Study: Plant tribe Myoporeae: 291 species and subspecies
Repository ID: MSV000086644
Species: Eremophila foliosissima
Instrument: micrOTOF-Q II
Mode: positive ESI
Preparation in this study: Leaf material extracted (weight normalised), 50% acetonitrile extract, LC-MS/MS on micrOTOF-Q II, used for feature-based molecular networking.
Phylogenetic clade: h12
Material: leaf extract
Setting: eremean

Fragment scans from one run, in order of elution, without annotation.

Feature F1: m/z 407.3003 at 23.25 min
strong (>30%): 179.107 161.093
medium (5-30%): 180.105 136.116 135.115 133.100 107.088 105.072
weak (<5%): 197.114 151.112 123.050 121.064 110.108 109.096 65.042

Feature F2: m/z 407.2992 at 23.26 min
strong (>30%): 179.105 161.095
medium (5-30%): 180.108 135.117 134.103 133.101 107.088
weak (<5%): 384.102 181.110 151.110 149.168 121.069

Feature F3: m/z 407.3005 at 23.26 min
strong (>30%): 179.105
medium (5-30%): 197.121 180.113 161.102 151.110 135.115 133.101 121.069 107.087 93.068
weak (<5%): 91.063

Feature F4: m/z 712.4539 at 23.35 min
strong (>30%): 317.206 299.198
medium (5-30%): 661.464 532.456 514.470 415.230 377.264 335.224 318.210 301.209 300.199 282.174 281.188 279.800 273.254 272.210 271.202 253.191 245.141 227.127 213.123 185.129 167.116 127.095 123.076 121.098 119.090 81.071

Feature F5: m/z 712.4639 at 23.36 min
strong (>30%): 317.209 299.200
medium (5-30%): 519.682 490.967 432.775 377.237 318.217 301.214 300.253 300.204 289.236 281.182 273.224 272.213 271.204 253.195 243.161 199.164 185.133 121.099 119.087
weak (<5%): 397.229

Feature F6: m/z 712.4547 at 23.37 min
strong (>30%): 317.208 299.202
medium (5-30%): 509.372 397.250 377.238 359.212 335.208 331.216 318.213 301.222 300.201 289.226 281.186 271.203 213.126 159.112 121.099 119.084 109.098
weak (<5%): 273.218 253.201 227.144 199.154 173.109 171.098 169.105

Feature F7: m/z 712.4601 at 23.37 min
strong (>30%): 317.210 299.199
medium (5-30%): 485.258 415.224 318.211 301.216 300.248 300.201 281.192 271.209 253.194 243.175 121.100 119.081
weak (<5%): 377.291 331.222 289.217 203.181 181.119 159.116 157.098 123.120

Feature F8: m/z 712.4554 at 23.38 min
strong (>30%): 318.211 317.210 299.200 271.206
medium (5-30%): 451.490 415.261 397.230 377.229 359.217 319.211 300.196 282.172 281.190 272.213 253.193 229.150 227.128 214.132 213.127 159.117 121.099 119.084
weak (<5%): 336.194 321.233 319.264 281.253 207.135

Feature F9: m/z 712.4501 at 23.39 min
strong (>30%): 317.210 299.203
medium (5-30%): 377.226 359.265 319.210 318.212 300.254 300.204 289.217 282.196 281.193 272.205 271.209 243.180 227.121 213.133 209.134 207.133 177.120 165.080 159.114 121.103 119.083
weak (<5%): 378.232 261.152 253.197 175.156 95.080

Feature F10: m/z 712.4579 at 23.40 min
strong (>30%): 317.208 299.202 271.201
medium (5-30%): 602.713 415.234 377.242 359.222 335.222 331.222 319.223 318.217 317.294 313.300 301.214 300.203 281.192 272.203 255.206 253.202 227.152 185.124 173.133 167.118 161.104 159.114 145.102 121.100 119.086

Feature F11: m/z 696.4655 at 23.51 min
strong (>30%): 319.225 301.216 121.101
medium (5-30%): 378.265 321.225 320.244 319.312 304.220 302.215 299.196 284.201 283.205 256.214 255.209 231.125 207.134 197.122 179.119 153.095 151.113 147.133 146.112 123.116 123.075 120.086 119.084 111.044 109.096

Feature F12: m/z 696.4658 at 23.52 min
strong (>30%): 319.224 301.214
medium (5-30%): 321.247 320.238 302.219 293.245 284.206 283.209 274.250 273.219 255.216 231.149 207.129 197.116 191.101 169.121 167.105 163.144 159.119 153.092 151.109 149.132 135.119 123.117 121.102 119.081 109.099 93.070

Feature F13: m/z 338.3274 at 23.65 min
strong (>30%): 114.092 111.117 111.079 100.076 97.101 95.085 83.085 81.070 71.084 69.071
medium (5-30%): 163.149 153.122 149.133 142.122 139.109 135.117 128.104 125.097 123.117 121.101 109.100 107.082 97.065 93.069 86.058 85.099 85.063 67.052

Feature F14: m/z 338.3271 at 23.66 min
strong (>30%): 135.118 121.101 114.092 100.075 97.101 95.085 85.100 83.085 81.069 71.085 69.069
medium (5-30%): 303.306 163.146 156.142 149.133 142.121 139.111 128.108 125.095 111.116 111.080 109.101 107.087 98.104 97.065 86.060 79.053 67.054

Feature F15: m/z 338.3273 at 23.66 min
strong (>30%): 135.115 121.100 114.092 111.117 100.075 97.101 95.085 83.085 81.070 71.086 69.069
medium (5-30%): 156.136 149.133 139.112 128.106 125.129 125.097 123.118 111.081 109.101 107.085 98.102 97.066 93.070 86.061 85.102 84.089 67.054

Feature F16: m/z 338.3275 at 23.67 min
strong (>30%): 135.116 121.101 114.090 111.116 97.101 95.085 83.086 81.070 71.086 69.069
medium (5-30%): 163.148 156.135 149.131 142.123 139.112 128.106 125.131 125.097 123.116 111.080 109.101 107.087 100.076 97.065 93.069 86.061 85.102 67.054

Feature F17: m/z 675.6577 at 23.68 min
strong (>30%): 339.339 338.339
medium (5-30%): 321.319 254.236
weak (<5%): 340.347 111.113

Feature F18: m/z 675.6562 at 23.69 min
strong (>30%): 338.341
medium (5-30%): 339.344 321.315

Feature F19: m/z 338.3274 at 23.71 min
strong (>30%): 135.117 114.091 111.116 100.075 97.101 95.085 83.085 81.069 71.085 69.069
medium (5-30%): 321.310 163.147 156.139 149.133 142.122 139.112 128.108 125.095 123.116 121.101 111.080 109.101 107.085 97.065 93.069 86.060 85.101 67.054

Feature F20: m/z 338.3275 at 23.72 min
strong (>30%): 135.116 114.091 111.117 100.076 97.101 95.085 83.085 81.069 71.085 69.069
medium (5-30%): 163.146 149.132 142.123 139.112 128.107 125.132 125.095 123.117 121.101 111.081 109.101 107.085 97.064 93.070 86.060 85.101 79.055 67.054

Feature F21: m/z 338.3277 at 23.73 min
strong (>30%): 135.117 121.100 114.091 111.116 111.081 109.101 100.075 97.101 97.064 95.086 85.100 83.085 81.070 71.085 69.070
medium (5-30%): 170.153 163.147 149.132 142.122 139.111 128.106 125.096 123.116 107.085 93.070 86.059 84.086 67.054

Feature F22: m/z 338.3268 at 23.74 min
strong (>30%): 135.117 114.091 111.117 100.076 97.101 95.085 83.085 81.070 71.085 69.070
medium (5-30%): 156.136 149.132 142.123 139.110 128.107 125.131 125.096 123.116 121.101 111.080 109.100 107.085 97.065 93.069 86.059 85.101 79.053 67.054

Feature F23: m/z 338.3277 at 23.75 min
strong (>30%): 135.116 121.101 114.091 111.116 100.076 97.100 95.085 83.085 81.070 71.085 69.069
medium (5-30%): 163.147 149.131 142.122 139.111 128.107 125.131 125.096 123.117 111.079 109.101 107.086 97.064 93.070 86.059 85.101 72.080 67.054

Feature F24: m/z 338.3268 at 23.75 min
strong (>30%): 135.117 121.100 114.091 111.117 109.100 100.076 97.101 95.085 83.085 81.069 71.085 69.070
medium (5-30%): 163.147 149.132 142.122 139.113 128.106 125.130 125.096 123.116 111.080 107.085 97.064 93.068 86.059 85.101 84.087 67.054

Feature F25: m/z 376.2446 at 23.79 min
strong (>30%): 358.240 302.187 293.181 292.194 209.128
medium (5-30%): 303.188

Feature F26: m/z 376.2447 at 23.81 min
strong (>30%): 303.173 302.191 294.176 293.212 292.287 292.198

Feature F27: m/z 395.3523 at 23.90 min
strong (>30%): 377.259 376.255
medium (5-30%): 378.278 294.177 163.150 159.120 149.139 148.127 147.119 145.102 133.101 131.083 107.085 105.068 97.098 95.082 91.054 83.086 81.071 69.069

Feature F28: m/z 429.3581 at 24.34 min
strong (>30%): 412.363 411.363 394.331 289.204 211.144 199.149 175.112 171.114 159.116 156.107 155.105 111.125 109.101 95.084 83.086 81.072 72.095
medium (5-30%): 411.473 277.280 214.162 203.135 202.147 177.125 173.794 165.178 149.154 145.119 69.069

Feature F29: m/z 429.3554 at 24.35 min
strong (>30%): 412.361 411.358 393.399 393.344 257.236 175.117 163.114 159.113 155.108 147.114 137.129 113.057 109.099 95.086 93.074 81.067 71.085
medium (5-30%): 409.358 383.369 331.315 303.264 257.179 205.185 174.115 165.161 151.159 111.115 96.108

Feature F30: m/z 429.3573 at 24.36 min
strong (>30%): 412.369 411.355 394.377 393.356 315.287 179.104 177.122 175.115 173.125 165.153 163.103 155.106 149.130 135.116 125.129 121.101 113.054 109.102 95.084 85.103 81.069 71.085 69.069
medium (5-30%): 217.157 197.161 129.086 119.096 93.068
